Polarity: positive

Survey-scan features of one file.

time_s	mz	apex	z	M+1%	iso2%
1032	854.376	4.8e1	-	-	-
1032	553.503	4.6e1	-	-	-
1032	146.979	3.9e1	-	-	-
1032	685.578	3.8e1	-	-	-
1032	822.448	2.5e1	-	-	-
1032	566.868	1.9e1	-	-	-
1032	217.098	1.7e1	-	-	-
1032	265.954	7.3e1	-	-	-
1032	609.564	7.0e1	-	-	-
1032	627.531	4.2e1	-	-	-
1032	903.664	2.4e1	-	-	-
1032	530.803	1.4e1	-	-	-
1033	536.472	6.8e1	-	-	-
1033	588.500	6.6e1	-	-	-
1033	413.248	5.7e1	-	-	-
1033	522.455	5.5e1	-	-	-
1033	730.635	4.7e1	-	-	-
1033	570.547	4.1e1	-	-	-
1033	556.539	3.5e1	-	-	-
1033	533.441	3.2e1	-	-	-
1033	523.451	3.2e1	-	-	-
1033	530.423	2.4e1	-	-	-
1033	492.424	2.2e1	-	-	-
1033	754.648	2.0e1	-	-	-
1033	668.576	6.1e1	-	-	-
1033	637.589	6.0e1	-	-	-
1033	577.500	6.0e1	-	-	-
1033	629.528	5.2e1	-	-	-
1033	362.914	3.6e1	-	-	-
1033	935.408	3.1e1	-	-	-
1033	215.127	2.6e1	-	-	-
1033	484.450	2.6e1	-	-	-
1034	595.544	7.6e1	-	-	-
1034	619.543	7.5e1	-	-	-
1034	633.555	7.4e1	-	-	-
1034	617.512	6.2e1	-	-	-
1034	677.602	5.7e1	-	-	-
1034	657.550	5.2e1	-	-	-
1034	744.645	5.0e1	-	-	-
1034	547.460	3.7e1	-	-	-
